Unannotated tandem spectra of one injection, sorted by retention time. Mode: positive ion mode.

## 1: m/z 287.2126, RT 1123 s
91.053 0.11; 95.073 0.07; 97.071 0.06; 105.066 0.20; 111.117 0.09; 117.096 0.10; 120.070 0.09; 120.955 0.09; 123.111 0.09; 130.062 0.07; 131.090 0.09; 246.224 0.03; 251.112 0.04; 255.087 0.06; 268.256 0.09; 269.059 0.02; 269.182 0.13; 270.124 0.06; 271.153 0.09; 271.260 0.05; 284.912 0.02; 287.210 1.00

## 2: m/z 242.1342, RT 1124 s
91.055 0.03; 93.066 0.03; 94.990 0.02; 97.005 0.18; 98.010 0.09; 99.021 0.35; 100.019 0.03; 109.095 0.05; 111.070 0.03; 113.026 0.07; 126.034 1.00; 127.035 0.10; 128.037 0.04; 135.127 0.04

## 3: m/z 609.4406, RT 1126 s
109.099 0.16; 111.115 0.06; 287.214 0.55; 288.217 0.13; 305.225 1.00; 306.228 0.26; 307.230 0.03

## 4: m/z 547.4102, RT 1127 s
112.073 0.45; 113.074 0.03; 129.100 0.02; 130.081 0.03; 305.225 0.04; 323.271 0.02; 341.285 0.02; 511.386 0.08; 512.393 0.02; 529.399 0.85; 530.402 0.32; 531.409 0.06; 547.412 1.00

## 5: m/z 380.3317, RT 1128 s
98.091 0.15; 99.096 0.01; 105.067 0.01; 109.100 0.01; 126.125 0.01; 364.296 0.01; 378.313 0.02; 380.332 1.00

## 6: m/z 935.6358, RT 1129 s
327.205 1.00; 328.208 0.63; 329.210 0.19; 330.222 0.03; 631.421 0.22; 632.430 0.53; 633.426 0.25; 634.427 0.06

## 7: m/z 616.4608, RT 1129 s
109.098 0.09; 117.092 0.15; 287.212 0.58; 288.206 0.09; 291.228 0.26; 294.247 0.06; 300.067 0.06; 302.136 0.09; 305.221 1.00; 306.236 0.14; 309.228 0.14; 312.184 0.07; 316.323 0.12; 327.197 0.13; 349.251 0.16; 350.264 0.08; 367.270 0.18; 598.278 0.07; 599.434 0.71; 600.421 0.31; 601.382 0.07; 616.457 0.66

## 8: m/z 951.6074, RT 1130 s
305.227 0.03; 320.177 0.02; 342.813 0.02; 342.974 0.03; 343.179 1.00; 344.178 0.60; 345.178 0.44; 346.188 0.09; 350.194 0.03; 426.252 0.02; 514.130 0.02; 631.401 0.02; 647.403 0.13; 648.399 0.25; 649.361 0.25; 650.361 0.10; 689.410 0.03; 769.863 0.02

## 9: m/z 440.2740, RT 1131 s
95.075 0.03; 98.093 0.03; 105.052 0.04; 109.094 0.06; 111.123 0.03; 269.214 0.02; 279.183 0.02; 285.239 0.84; 286.239 0.14; 287.211 0.39; 288.215 0.09; 297.242 0.02; 303.127 0.02; 305.222 1.00; 306.225 0.13; 307.229 0.03; 327.213 0.04; 389.136 0.03; 421.238 0.03; 424.108 0.03; 438.264 0.03

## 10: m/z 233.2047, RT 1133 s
91.051 0.20; 93.064 0.09; 95.073 0.10; 96.069 0.05; 99.037 0.04; 100.070 0.08; 103.051 0.07; 105.068 0.38; 106.074 0.07; 107.071 0.19; 108.085 0.07; 109.081 0.06; 115.051 0.07; 116.104 1.00; 117.078 0.15; 119.084 0.13; 121.096 0.08; 128.060 0.04; 129.070 0.05; 131.075 0.05; 135.119 0.04; 138.081 0.05

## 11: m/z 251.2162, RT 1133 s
91.048 0.59; 92.053 0.06; 93.063 0.34; 94.064 0.05; 95.080 1.00; 96.080 0.10; 97.062 0.07; 103.054 0.07; 105.065 0.42; 107.084 0.52; 109.099 0.48; 110.100 0.08; 116.098 0.06; 117.076 0.05; 119.082 0.11; 121.096 0.31; 123.107 0.08; 131.086 0.06; 133.095 0.06; 135.120 0.05; 145.098 0.04; 151.115 0.04

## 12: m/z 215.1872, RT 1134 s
90.980 0.05; 91.049 0.23; 95.073 0.44; 98.017 0.12; 99.996 0.04; 100.065 1.00; 102.090 0.38; 103.058 0.19; 105.058 0.56; 106.072 0.22; 107.071 0.30; 115.051 0.54; 117.085 0.13; 122.063 0.23; 122.862 0.27; 123.082 0.23; 126.024 0.06; 128.053 0.56; 131.080 0.16; 142.095 0.18; 145.097 0.18; 213.140 0.14

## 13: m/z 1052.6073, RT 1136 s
285.241 0.28; 286.243 0.05; 365.206 0.03; 408.252 0.06; 426.262 1.00; 427.263 0.24; 428.265 0.04

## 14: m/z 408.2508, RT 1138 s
94.018 0.43; 95.079 0.43; 105.065 0.41; 111.086 0.51; 144.051 0.44; 259.747 0.44; 270.274 0.89; 276.235 0.45; 291.184 0.46; 294.203 0.51; 305.224 0.42; 319.218 0.50; 321.106 0.47; 329.317 0.44; 354.277 0.74; 363.272 0.45; 365.089 0.48; 371.259 0.75; 376.221 0.43; 390.153 0.59; 392.180 1.00; 406.213 0.69

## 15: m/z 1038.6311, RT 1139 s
300.167 0.12; 326.202 0.04; 341.219 0.05; 355.238 0.05; 357.199 0.06; 371.216 0.13; 381.246 0.05; 399.253 0.10; 425.252 0.06; 426.254 0.08; 428.243 0.06; 452.278 0.07; 453.289 0.04; 468.318 0.05; 470.285 0.12; 541.326 0.06; 569.348 0.06; 595.371 0.05; 612.400 0.05; 640.395 0.06; 649.331 0.08; 1038.635 1.00

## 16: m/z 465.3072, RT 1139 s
95.078 0.45; 105.067 0.75; 107.043 0.50; 125.097 0.30; 272.287 0.31; 285.243 0.96; 287.110 0.33; 292.091 0.34; 301.073 0.28; 305.235 0.44; 329.172 0.43; 331.120 0.33; 333.243 1.00; 334.256 0.29; 339.167 0.40; 368.250 0.30; 369.244 0.39; 401.258 0.29; 429.245 0.40; 432.343 0.32; 445.225 0.38; 447.262 0.55

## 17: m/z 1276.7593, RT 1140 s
285.239 0.34; 286.243 0.09; 365.209 0.04; 408.252 0.27; 409.259 0.07; 423.276 0.07; 426.263 1.00; 427.270 0.22; 428.258 0.06; 448.238 0.02; 645.384 0.03; 649.343 0.29; 650.349 0.09; 851.515 0.68; 852.519 0.40; 853.528 0.12; 854.348 0.02; 854.502 0.04; 1276.771 0.02

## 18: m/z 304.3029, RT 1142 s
91.047 0.12; 92.051 0.02; 109.094 0.02; 287.215 0.30; 288.215 0.06; 304.299 1.00

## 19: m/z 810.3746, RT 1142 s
285.238 0.17; 328.151 0.23; 345.151 0.61; 346.142 0.21; 363.158 0.16; 364.171 0.18; 388.313 0.19; 408.248 0.23; 426.264 0.52; 426.383 0.16; 431.181 1.00; 432.194 0.31; 449.198 0.45; 453.174 0.15; 517.219 0.42; 518.248 0.32; 604.278 0.19; 621.268 0.24; 622.284 0.15; 689.320 0.18; 707.285 0.21; 708.293 0.22

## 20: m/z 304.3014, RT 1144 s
91.049 0.14; 92.050 0.01; 107.080 0.01; 109.097 0.01; 287.211 0.16; 288.217 0.02; 304.299 1.00

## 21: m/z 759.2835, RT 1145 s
99.046 0.01; 285.236 0.01; 311.081 0.01; 329.096 0.01; 356.114 0.01; 397.296 0.01; 413.239 0.01; 415.330 0.01; 426.249 0.01; 440.230 0.01; 448.255 0.01; 470.183 0.01; 483.168 0.01; 487.151 0.01; 490.183 0.01; 501.173 0.01; 678.400 0.01; 742.159 0.01; 743.458 0.01; 755.374 0.01; 757.271 0.01; 759.285 1.00

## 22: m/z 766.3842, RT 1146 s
287.203 0.02; 291.158 0.02; 305.236 0.02; 311.115 0.02; 341.157 0.04; 345.146 0.06; 346.151 0.02; 359.170 0.07; 423.262 0.02; 426.263 0.03; 427.217 0.02; 431.181 0.06; 445.204 0.02; 448.234 0.02; 449.199 0.02; 513.224 0.02; 531.240 0.05; 532.247 0.02; 635.298 0.02; 703.335 0.02; 721.333 0.03; 766.387 1.00

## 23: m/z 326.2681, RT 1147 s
91.050 0.03; 96.077 0.02; 98.981 0.03; 105.067 0.04; 266.249 1.00; 267.240 0.36; 268.240 0.08; 269.232 0.02; 273.191 0.03; 279.171 0.02; 284.263 0.03; 285.099 0.02; 291.193 0.04; 307.247 0.03; 308.262 0.03; 309.195 0.04; 326.271 0.22

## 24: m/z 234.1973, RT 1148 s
91.047 0.03; 95.082 0.15; 96.083 0.05; 100.077 0.03; 103.051 0.22; 104.053 0.07; 105.067 1.00; 106.070 0.07; 122.090 0.10; 123.095 0.02

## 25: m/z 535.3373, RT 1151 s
105.078 0.13; 106.068 0.14; 292.073 0.09; 304.170 0.11; 305.228 0.28; 306.223 0.10; 383.329 0.25; 384.349 0.25; 401.344 0.66; 402.339 0.15; 421.124 0.09; 454.371 0.09; 455.394 0.12; 463.283 0.92; 463.508 0.09; 464.295 0.39; 481.294 1.00; 482.308 0.25; 483.312 0.12; 498.342 0.30; 533.218 0.14; 533.323 0.11

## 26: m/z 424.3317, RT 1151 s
111.056 0.06; 131.087 0.06; 157.125 0.05; 285.240 1.00; 286.232 0.07; 287.086 0.06; 316.104 0.06; 319.275 0.05; 335.262 0.10; 353.294 0.21; 354.274 0.09; 355.272 0.12; 365.206 0.10; 371.302 0.14; 373.283 0.20; 378.230 0.05; 391.289 0.16; 392.289 0.05; 406.119 0.06; 407.288 0.16; 408.151 0.06; 422.272 0.16

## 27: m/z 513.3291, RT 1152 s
103.050 0.23; 105.067 1.00; 106.067 0.22; 264.219 0.14; 269.143 0.33; 283.156 0.17; 295.151 0.17; 305.225 0.14; 317.134 0.20; 334.131 0.15; 367.205 0.13; 376.132 0.22; 377.124 0.16; 378.083 0.17; 387.125 0.13; 400.121 0.21; 403.123 0.13; 406.128 0.16; 413.256 0.12; 453.173 0.13; 493.429 0.13; 494.324 0.14

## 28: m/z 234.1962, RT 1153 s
95.079 0.12; 103.051 0.24; 105.067 1.00; 106.069 0.09; 122.093 0.10

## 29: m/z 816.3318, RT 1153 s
281.098 0.33; 282.100 0.18; 283.103 0.07; 299.109 0.06; 300.115 0.03; 367.137 0.20; 368.137 0.16; 369.147 0.05; 385.154 0.05; 386.153 0.06; 453.175 0.11; 454.180 0.13; 455.178 0.06; 471.184 0.03; 472.189 0.05; 473.183 0.03; 539.203 0.03; 540.209 0.05; 541.218 0.03; 558.216 0.03; 626.245 0.02; 816.333 1.00

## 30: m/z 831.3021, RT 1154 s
105.063 0.03; 297.065 0.01; 313.174 0.01; 315.077 0.01; 316.069 0.01; 384.127 0.01; 402.111 0.01; 426.260 0.02; 440.279 0.01; 469.150 0.01; 470.160 0.01; 487.152 0.03; 488.155 0.01; 573.175 0.05; 574.187 0.03; 641.202 0.01; 728.280 0.01; 729.246 0.01; 815.456 0.01; 816.463 0.01; 829.691 0.01; 831.304 1.00

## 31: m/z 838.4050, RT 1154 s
327.154 0.03; 345.162 0.09; 346.158 0.04; 363.159 0.05; 413.178 0.02; 414.178 0.03; 431.192 0.08; 432.202 0.05; 433.203 0.02; 450.210 0.03; 451.168 0.02; 517.228 0.03; 518.220 0.03; 603.260 0.02; 604.269 0.02; 621.288 0.03; 689.300 0.03; 707.293 0.02; 708.322 0.03; 793.326 0.03; 794.352 0.03; 838.406 1.00

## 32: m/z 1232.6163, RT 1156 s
285.241 0.19; 286.243 0.04; 422.266 0.08; 423.269 0.02; 440.276 1.00; 441.280 0.24; 442.282 0.04; 1232.618 0.06

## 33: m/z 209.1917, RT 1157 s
91.052 0.35; 92.054 0.16; 93.058 0.09; 95.076 0.21; 97.063 0.21; 98.046 0.13; 105.067 0.31; 106.074 0.36; 107.123 0.11; 109.109 0.12; 113.045 0.10; 114.043 0.08; 115.054 1.00; 122.074 0.11; 129.043 0.13; 138.123 0.13; 138.988 0.13; 139.045 0.13; 140.047 0.21; 142.077 0.23; 167.057 0.15; 168.066 0.11

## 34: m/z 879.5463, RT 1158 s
285.236 0.45; 286.245 0.43; 307.064 0.08; 308.151 0.07; 325.343 0.07; 366.040 0.07; 385.275 0.08; 393.227 0.09; 423.273 0.16; 424.267 0.11; 428.281 0.07; 440.280 0.98; 440.424 0.11; 441.287 1.00; 442.274 0.32; 445.123 0.07; 454.230 0.08; 504.390 0.07; 528.283 0.08; 624.141 0.09; 637.185 0.08; 864.230 0.10

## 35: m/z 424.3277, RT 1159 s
107.071 0.26; 115.074 0.45; 157.124 0.26; 254.246 0.21; 285.240 0.99; 289.094 0.51; 291.209 0.30; 296.208 0.33; 296.293 0.38; 298.212 0.33; 353.288 0.36; 355.266 0.41; 370.315 0.31; 373.268 0.53; 387.239 0.24; 392.181 0.21; 405.244 0.24; 406.300 0.21; 407.303 1.00; 408.282 0.65; 409.254 0.20; 422.296 0.34

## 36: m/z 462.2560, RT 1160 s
105.068 0.07; 280.229 0.10; 300.189 0.07; 309.184 0.11; 318.208 0.23; 363.300 0.05; 365.350 0.05; 387.182 0.23; 393.324 0.08; 405.200 1.00; 406.210 0.14; 408.367 0.05; 410.347 0.10; 411.319 0.07; 425.335 0.05; 427.208 0.05; 428.361 0.06; 444.251 0.05; 447.193 0.05; 460.267 0.08; 460.405 0.06; 462.259 0.22

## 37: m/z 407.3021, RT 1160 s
105.064 0.53; 106.076 0.57; 108.038 0.35; 120.044 0.42; 132.045 0.37; 133.095 0.35; 264.083 0.45; 266.096 0.37; 268.084 0.42; 271.283 0.46; 274.194 0.43; 304.199 0.37; 319.068 0.37; 337.240 0.38; 347.207 0.37; 355.272 0.71; 371.221 0.53; 372.322 0.56; 373.275 1.00; 388.127 0.50; 389.212 0.50; 405.170 0.72

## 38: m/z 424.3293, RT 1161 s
91.052 0.24; 95.009 0.23; 99.077 0.37; 107.085 0.21; 110.055 0.31; 120.046 0.35; 125.097 0.29; 132.054 0.27; 285.243 0.49; 289.108 0.78; 309.211 0.24; 329.243 0.23; 355.262 0.40; 378.143 0.21; 387.172 0.29; 390.220 0.27; 391.275 0.23; 406.198 0.23; 407.297 0.94; 408.148 0.29; 409.201 0.24; 424.332 1.00

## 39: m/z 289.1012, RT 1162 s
92.052 0.05; 96.081 0.04; 105.063 0.09; 106.091 0.05; 109.094 0.11; 115.056 0.17; 115.947 0.05; 116.033 0.06; 117.058 0.07; 120.036 0.04; 130.060 0.13; 135.061 0.08; 137.069 0.05; 188.060 0.04; 261.102 0.30; 262.115 0.11; 270.180 0.03; 271.099 0.05; 271.189 0.04; 278.200 0.05; 287.175 0.06; 289.100 1.00

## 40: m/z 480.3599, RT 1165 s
105.066 0.06; 107.044 0.31; 109.098 0.08; 120.041 0.11; 121.105 0.08; 130.069 0.10; 314.154 0.07; 342.281 0.07; 347.216 0.06; 356.308 0.07; 359.222 0.07; 360.213 0.07; 394.321 0.09; 410.335 0.33; 411.347 0.11; 421.175 0.06; 427.343 0.06; 447.162 0.09; 462.358 1.00; 463.348 0.53; 464.362 0.11; 478.308 0.07

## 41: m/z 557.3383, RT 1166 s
105.068 1.00; 106.069 0.12; 121.063 0.15; 132.043 0.11; 141.103 0.12; 275.167 0.12; 285.233 0.13; 346.241 0.11; 353.217 0.12; 379.144 0.11; 417.237 0.13; 422.224 0.15; 443.143 0.14; 443.264 0.19; 464.278 0.47; 465.267 0.17; 521.359 0.11; 525.317 0.11; 537.143 0.11; 539.351 0.13; 540.270 0.17; 541.246 0.12

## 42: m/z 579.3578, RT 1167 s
103.053 0.25; 105.067 1.00; 283.201 0.24; 285.238 0.43; 297.142 0.24; 303.069 0.25; 305.171 0.33; 309.189 0.29; 312.246 0.21; 345.150 0.49; 369.100 0.24; 387.163 0.22; 391.205 0.24; 413.161 0.23; 442.246 0.29; 444.162 0.30; 447.312 0.22; 531.298 0.23; 544.345 0.23; 563.339 0.23; 577.261 0.32; 577.382 0.38

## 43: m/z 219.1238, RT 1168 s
90.022 0.19; 91.049 0.17; 102.089 0.12; 103.045 0.37; 104.961 0.04; 105.065 1.00; 106.068 0.18; 113.052 0.16; 115.040 0.20; 116.111 0.16; 117.042 0.26; 120.029 0.12; 122.081 0.04; 130.054 0.11; 133.067 0.12; 134.005 0.11; 146.021 0.10; 162.212 0.06; 191.099 0.17

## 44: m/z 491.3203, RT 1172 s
103.053 0.24; 105.065 1.00; 106.068 0.10; 119.065 0.13; 121.056 0.12; 131.082 0.16; 277.172 0.11; 297.158 0.12; 307.236 0.61; 308.241 0.22; 348.093 0.09; 352.214 0.10; 356.100 0.10; 357.209 0.13; 394.194 0.15; 396.283 0.78; 397.318 0.22; 413.298 0.57; 414.307 0.10; 457.319 0.12; 475.295 0.11; 489.248 0.20

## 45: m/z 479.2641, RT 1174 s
103.041 0.08; 105.076 0.08; 107.058 0.08; 120.079 1.00; 267.149 0.19; 268.149 0.13; 287.186 0.15; 295.142 0.61; 296.146 0.08; 297.095 0.07; 307.240 0.20; 332.193 0.45; 333.199 0.11; 347.223 0.08; 349.194 0.07; 380.192 0.16; 381.210 0.09; 394.197 0.11; 443.295 0.12; 462.355 0.67; 463.352 0.16; 477.326 0.07

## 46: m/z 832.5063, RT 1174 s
105.069 0.63; 106.048 0.11; 106.104 0.10; 119.054 0.09; 271.220 0.10; 299.253 0.13; 401.212 0.13; 402.205 0.16; 403.194 0.10; 415.097 0.09; 437.176 0.10; 491.266 0.10; 501.267 0.15; 507.333 0.20; 509.427 0.10; 529.288 0.18; 533.322 0.09; 794.779 0.11; 815.489 0.38; 816.469 0.29; 817.511 0.18; 832.509 1.00

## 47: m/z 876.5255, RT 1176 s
105.064 0.10; 106.068 0.11; 130.017 0.09; 307.235 0.13; 331.157 0.14; 350.158 0.09; 355.122 0.09; 382.196 0.11; 383.226 0.12; 392.170 0.13; 402.310 0.09; 406.191 0.10; 419.220 0.09; 429.202 0.09; 431.193 0.20; 441.154 0.09; 448.216 1.00; 449.213 0.29; 502.328 0.09; 507.313 0.12; 552.529 0.10; 860.470 0.19

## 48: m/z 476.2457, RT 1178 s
103.051 0.26; 120.078 0.30; 261.123 0.20; 278.292 0.34; 295.152 0.26; 320.282 0.20; 332.199 0.23; 339.196 0.27; 340.105 0.24; 340.273 0.17; 434.214 0.19; 439.134 0.18; 439.255 0.19; 442.262 0.22; 443.275 0.17; 456.329 0.18; 457.176 0.17; 457.290 0.24; 458.297 0.20; 461.261 0.19; 474.276 0.48; 476.244 1.00

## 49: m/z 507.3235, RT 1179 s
105.079 0.56; 285.244 0.83; 307.219 0.67; 341.249 0.54; 349.123 0.43; 355.267 0.56; 369.188 0.49; 372.201 0.59; 383.124 0.39; 398.148 0.41; 404.227 0.54; 405.220 0.56; 406.191 0.54; 413.286 0.53; 446.321 0.59; 455.335 0.54; 472.294 0.49; 488.236 0.69; 489.302 1.00; 490.291 0.96; 505.157 0.57; 505.264 0.49

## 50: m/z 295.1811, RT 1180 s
91.049 0.11; 92.053 0.02; 93.064 0.12; 94.071 0.02; 104.052 0.03; 105.066 0.09; 106.071 0.03; 107.082 0.21; 116.048 0.01; 118.064 0.02; 119.077 0.03; 120.039 0.06; 130.055 0.02; 135.112 0.07; 160.064 0.03; 173.072 0.02; 260.135 0.03; 277.213 0.03; 278.157 0.07; 279.154 0.03; 293.157 0.04; 295.179 1.00

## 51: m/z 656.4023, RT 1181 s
95.081 0.06; 105.068 0.18; 106.068 0.05; 269.156 0.12; 295.172 0.16; 296.177 0.05; 299.258 0.74; 300.262 0.13; 317.267 1.00; 318.266 0.13; 341.199 0.04; 343.270 0.10; 353.203 0.05; 361.292 0.06; 401.226 0.05; 535.310 0.13; 536.307 0.05; 639.369 0.54; 640.373 0.11; 641.363 0.06; 654.365 0.05; 656.396 0.55

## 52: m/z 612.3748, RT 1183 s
103.053 0.13; 105.070 0.53; 121.058 0.17; 122.055 0.08; 269.153 0.24; 285.224 0.11; 287.216 0.10; 295.175 0.13; 307.127 0.09; 307.232 0.34; 313.177 0.20; 349.273 0.10; 403.257 0.08; 445.278 0.10; 489.300 0.13; 491.286 0.37; 492.300 0.14; 561.359 0.11; 579.370 0.13; 595.345 1.00; 596.350 0.32; 597.384 0.17

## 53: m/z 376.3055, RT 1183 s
95.068 0.03; 97.104 0.03; 102.052 0.05; 107.127 0.03; 109.088 0.03; 125.004 0.03; 282.275 0.07; 282.739 0.03; 303.165 0.04; 310.262 0.05; 311.281 0.12; 312.292 0.23; 313.258 0.03; 322.265 0.06; 340.278 0.21; 341.298 0.07; 356.274 0.04; 357.250 0.08; 358.302 0.34; 359.294 0.07; 374.263 0.05; 376.304 1.00

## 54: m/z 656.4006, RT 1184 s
105.064 0.40; 109.095 0.08; 121.069 0.17; 256.094 0.07; 265.164 0.08; 278.094 0.07; 295.196 0.10; 299.255 0.60; 313.190 0.07; 317.272 1.00; 318.268 0.07; 326.111 0.07; 343.247 0.08; 347.275 0.07; 445.333 0.07; 491.298 0.09; 494.175 0.07; 535.317 0.11; 639.369 0.53; 640.388 0.18; 654.342 0.16; 656.403 0.83

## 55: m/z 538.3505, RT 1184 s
105.070 0.13; 107.078 0.09; 119.084 0.08; 120.074 0.08; 265.063 0.08; 309.255 0.56; 310.257 0.25; 335.230 0.08; 337.245 0.19; 352.265 0.08; 355.260 0.50; 356.270 0.16; 370.281 0.17; 373.272 0.23; 374.281 0.08; 492.355 0.09; 502.334 0.13; 506.343 0.10; 520.345 0.32; 521.348 0.13; 522.330 0.15; 538.352 1.00

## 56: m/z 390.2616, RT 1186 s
95.074 0.03; 123.026 0.02; 167.077 0.02; 264.104 0.03; 265.164 0.03; 274.175 0.05; 286.143 0.02; 293.242 0.02; 321.264 0.03; 328.066 0.03; 338.221 0.03; 339.256 0.02; 343.105 0.03; 353.178 0.02; 354.281 0.04; 356.297 0.11; 371.269 0.05; 374.238 0.02; 375.224 0.04; 388.230 0.03; 388.337 0.03; 390.261 1.00

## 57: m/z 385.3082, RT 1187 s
95.077 0.15; 98.000 0.19; 98.989 0.15; 105.063 0.56; 112.071 1.00; 113.076 0.26; 114.057 0.20; 266.100 0.16; 270.101 0.21; 312.139 0.17; 334.221 0.22; 337.217 0.18; 340.133 0.18; 352.193 0.17; 365.111 0.22; 365.249 0.16; 366.111 0.16; 367.291 0.62; 368.215 0.27; 368.307 0.34; 369.140 0.20; 383.344 0.82

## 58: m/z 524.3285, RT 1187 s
105.066 0.19; 285.240 1.00; 286.241 0.15; 298.106 0.10; 339.253 0.16; 352.265 0.14; 353.251 0.10; 354.272 0.13; 403.225 0.18; 425.331 0.13; 443.348 0.64; 444.363 0.13; 461.362 0.25; 488.316 0.54; 489.329 0.27; 490.300 0.28; 491.310 0.11; 506.324 0.12; 507.300 0.17; 508.298 0.83; 509.314 0.15; 509.439 0.12

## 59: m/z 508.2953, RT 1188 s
105.068 0.45; 137.059 0.27; 279.019 0.25; 285.244 0.76; 303.214 0.27; 308.281 0.33; 326.158 0.42; 341.215 0.29; 342.295 0.53; 347.118 0.30; 350.231 0.30; 353.243 0.34; 354.171 0.26; 357.263 0.39; 372.098 0.43; 405.182 0.37; 443.355 0.62; 444.350 0.60; 471.230 0.34; 488.283 0.53; 505.329 0.27; 506.330 1.00

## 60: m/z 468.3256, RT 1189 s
105.066 0.04; 107.078 0.03; 271.218 0.05; 313.227 0.04; 337.259 0.04; 355.263 1.00; 356.264 0.26; 357.286 0.03; 373.280 0.12; 375.280 0.02; 415.283 0.07; 416.286 0.06; 466.327 0.03; 468.329 0.06

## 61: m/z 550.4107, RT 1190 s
105.074 0.10; 286.070 0.07; 304.152 0.09; 323.280 0.07; 327.201 0.07; 337.255 0.34; 338.251 0.14; 354.275 1.00; 355.290 0.17; 372.277 0.10; 373.290 0.11; 385.224 0.10; 390.317 0.15; 429.214 0.08; 433.215 0.11; 515.204 0.09; 518.286 0.08; 530.294 0.09; 532.273 0.08; 533.298 0.07; 547.351 0.07; 548.446 0.18

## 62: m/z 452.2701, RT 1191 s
91.035 0.26; 100.069 0.19; 105.072 0.31; 107.082 0.25; 133.079 0.19; 285.122 0.21; 287.187 0.38; 297.172 0.22; 311.261 1.00; 312.228 0.32; 315.131 0.28; 319.064 0.19; 363.250 0.20; 386.191 0.19; 406.153 0.26; 407.390 0.20; 416.266 0.32; 419.220 0.27; 420.161 0.19; 433.198 0.36; 450.145 0.30; 450.304 0.39

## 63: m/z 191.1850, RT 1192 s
51.014 0.09; 91.051 0.21; 94.069 0.09; 96.929 0.08; 98.015 0.02; 101.035 0.05; 103.055 0.25; 104.869 0.03; 105.066 1.00; 106.065 0.17; 107.086 0.25; 108.032 0.09; 115.046 0.09; 119.081 0.09; 121.105 0.19; 133.067 0.08; 151.959 0.06

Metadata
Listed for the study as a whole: Salinispora, Pseudomonas stutzeri, Pseudomonas plecoglossicida, Bacillus velezensis
Instrument: micrOTOF-Q II
Preparation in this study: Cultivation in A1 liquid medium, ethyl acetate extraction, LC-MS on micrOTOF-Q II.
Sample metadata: medium: A1 liquid medium; material: culture extract; extract: ethyl acetate
Study: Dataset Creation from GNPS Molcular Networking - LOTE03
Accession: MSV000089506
